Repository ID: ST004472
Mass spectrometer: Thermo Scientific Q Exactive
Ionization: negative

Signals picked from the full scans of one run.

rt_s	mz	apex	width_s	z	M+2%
466	221.139	4.2e4	17	-	-
466	340.943	4.1e4	19	-	-
466	327.181	4.0e4	25	-	-
466	156.066	3.8e4	31	-	-
468	261.067	1.7e5	22	-	-
468	219.175	1.3e5	99	-	-
468	118.030	9.0e4	84	-	-
468	319.055	6.6e4	17	-	-
468	135.048	6.3e4	25	-	-
468	122.061	6.1e4	16	-	-
468	183.069	5.9e4	59	-	-
468	186.957	5.8e4	20	-	-
468	317.058	5.3e4	16	-	-
468	321.052	3.9e4	13	-	-
468	161.022	3.8e4	41	-	-
469	115.040	4.0e5	254	-	-
469	115.076	2.9e5	106	-	-
469	218.933	1.1e5	13	-	-
469	171.830	1.0e5	22	-	-
469	182.057	9.2e4	26	-	-
469	282.984	6.9e4	22	-	-
469	100.022	5.4e4	16	-	-
469	173.093	5.1e4	9	-	-
469	194.045	5.0e4	20	-	-
469	144.012	4.2e4	10	-	-
469	241.217	3.8e4	107	-	-
470	171.139	2.9e5	268	-	-
470	171.832	2.0e5	23	-	-
470	105.038	1.7e5	47	-	-
470	156.018	8.2e4	31	-	-
470	173.829	7.9e4	23	-	-
470	152.035	6.5e4	83	-	-
470	71.013	6.3e4	84	-	-
470	252.045	5.7e4	28	-	-
470	280.987	5.1e4	23	-	-
470	123.858	4.9e4	54	-	-
472	138.019	3.2e5	101	1	-
472	129.092	1.5e5	111	-	-
472	155.027	9.3e4	108	-	-
472	139.984	9.2e4	7	-	-
472	219.141	7.7e4	12	-	-
472	250.048	7.6e4	25	-	-
473	87.045	2.8e5	106	-	-
473	199.170	1.9e5	261	-	-
473	98.025	1.7e5	113	-	-
473	156.005	7.3e4	77	-	-
473	293.028	6.8e4	32	-	-
473	310.973	4.4e4	34	-	-
475	250.981	3.0e5	38	-	-
475	245.053	6.1e4	45	-	-
475	266.804	4.4e4	42	-	-
476	252.978	1.1e5	35	-	-
476	268.801	6.0e4	48	-	-
476	123.946	4.3e4	13	-	-
478	156.001	1.4e5	134	-	-
478	165.019	7.3e4	77	-	-
478	208.845	4.5e4	42	-	-
479	101.061	3.6e5	90	-	-
479	210.931	3.3e5	48	-	-
479	235.072	3.2e5	10	1	-
479	156.998	9.0e4	101	-	-
479	209.934	7.6e4	50	-	-
481	311.104	7.6e4	13	-	-
481	112.015	5.1e4	97	-	-
482	411.107	2.7e5	9	1	30
482	435.152	2.3e5	9	1	-
482	255.088	2.1e5	9	1	-
482	245.060	2.0e5	9	-	-
482	375.131	1.9e5	9	1	-
482	193.013	5.5e4	10	-	-
482	438.126	3.8e4	6	-	-
482	114.031	3.7e4	7	-	-
484	286.912	1.1e5	43	-	-
484	270.798	4.6e4	39	-	-
484	253.032	4.4e4	44	-	-
485	232.924	5.2e4	47	-	-
485	359.151	4.3e4	12	-	-
485	92.025	3.6e4	80	-	-
488	79.939	6.6e4	12	-	-
488	177.905	4.5e4	69	-	-
489	106.041	3.0e5	105	1	-
489	235.953	2.6e5	66	-	-
489	281.107	7.8e4	15	-	-
489	288.909	4.8e4	31	-	-
489	218.053	3.8e4	22	-	-
491	187.087	4.1e4	7	-	-
494	244.109	1.6e5	9	-	-
494	163.082	1.1e5	24	-	-
494	278.000	1.1e5	68	-	-
494	313.931	4.4e4	44	-	-
494	199.058	4.2e4	27	-	-
495	183.092	4.8e4	10	-	-
498	74.962	4.4e4	57	-	-
503	99.006	1.5e5	72	-	-
503	174.036	1.5e5	19	-	-
503	176.033	4.4e4	21	-	-
503	172.088	3.8e4	51	-	-
503	201.055	3.8e4	18	-	-
506	226.801	8.1e4	56	-	-
509	140.963	6.3e4	51	-	-
510	259.113	1.3e5	15	1	-
512	148.906	9.9e4	50	-	-
514	153.103	2.3e5	10	1	9
514	313.097	8.8e4	10	-	-
514	141.070	6.7e4	13	-	-
516	176.002	1.9e5	15	-	-
516	103.073	1.5e5	13	-	-
516	336.135	1.4e5	15	1	-
516	89.051	1.1e5	13	-	-
516	88.997	1.0e5	6	-	-
516	236.953	6.9e4	67	-	-
516	229.072	5.0e4	10	-	-
516	156.965	4.8e4	44	-	-
516	211.882	3.6e4	72	-	-
517	173.957	3.5e4	68	-	-
520	88.998	1.1e5	19	-	-
520	185.043	9.4e4	10	-	-
522	121.944	1.9e5	90	-	-
522	89.051	1.0e5	17	-	-
522	123.988	8.9e4	44	-	-
522	198.892	5.6e4	43	-	-
522	128.900	5.3e4	67	-	-
523	206.046	4.9e4	13	-	-
523	78.986	3.9e4	9	-	-
523	168.914	3.5e4	75	-	-
525	249.051	1.0e5	10	-	-
525	160.040	3.7e4	30	-	-
526	150.948	6.1e4	48	-	-
526	176.983	4.8e4	67	-	-
526	180.926	4.1e4	40	-	-
526	134.061	3.6e4	32	-	-
528	128.035	2.3e5	16	-	-
528	181.009	6.4e4	37	-	-
528	90.971	4.8e4	19	-	-
529	141.070	7.5e4	39	-	-
529	132.982	6.7e4	26	-	-
531	84.045	4.6e4	16	-	-
532	229.009	5.5e4	224	-	-
532	193.910	4.9e4	77	-	-
533	285.085	3.4e5	11	-	-
533	202.990	2.8e5	14	-	-
533	95.025	2.4e5	133	-	-
533	124.984	1.9e5	9	-	-
533	235.072	1.8e5	11	-	-
533	225.064	1.7e5	11	-	-
533	72.009	7.4e4	83	-	-
533	283.023	5.2e4	18	-	-
533	307.067	4.7e4	8	-	-
533	361.072	3.7e4	8	-	-
535	194.905	2.0e5	64	-	-
535	204.079	1.9e5	11	-	-
535	299.070	1.6e5	10	-	-
535	159.092	7.1e4	10	-	-
535	186.056	4.2e4	10	-	-
535	346.018	4.0e4	11	-	-
535	147.066	4.0e4	7	-	-
535	481.095	3.8e4	6	-	-
536	109.040	2.6e5	51	-	-
536	117.019	2.2e5	20	-	-
536	200.048	2.1e5	6	-	-
536	429.154	2.1e5	8	1	-
536	239.059	1.8e5	11	-	-
536	407.172	1.7e5	10	-	-
536	487.112	1.1e5	10	-	-
536	158.939	1.1e5	31	-	-
536	137.024	7.8e4	106	-	-
536	89.051	7.6e4	27	-	-
536	241.056	6.0e4	10	-	-
536	130.066	4.8e4	8	-	-
536	157.077	4.1e4	24	-	-
536	172.142	3.9e4	75	-	-
536	277.015	3.8e4	14	-	-
536	345.027	3.8e4	7	-	-
538	368.161	4.1e5	10	1	-
538	142.066	2.0e5	11	-	-
538	288.060	1.4e5	13	-	-
538	146.988	1.1e5	15	-	-
538	265.075	9.2e4	93	-	-
538	123.858	8.7e4	24	-	-
538	320.997	7.8e4	13	-	-
538	175.001	5.9e4	15	-	-
538	151.026	5.3e4	17	-	-
538	187.107	4.5e4	106	-	-
538	209.154	4.3e4	20	-	-
538	148.970	4.3e4	15	-	-
538	327.181	4.2e4	18	-	-
538	117.034	3.7e4	18	-	-
539	390.143	3.8e5	11	1	-
539	204.064	3.3e5	21	1	-
539	294.179	2.9e5	20	1	-
539	165.006	2.7e5	15	-	-
539	118.066	2.6e5	18	-	-
539	203.173	1.4e5	15	-	-
539	356.171	1.3e5	17	-	-
539	334.152	1.2e5	13	-	-
539	312.908	1.2e5	11	-	-
539	427.118	1.2e5	13	-	-
539	318.999	1.1e5	14	-	-
539	330.918	1.0e5	11	-	-
539	158.061	1.0e5	32	-	-
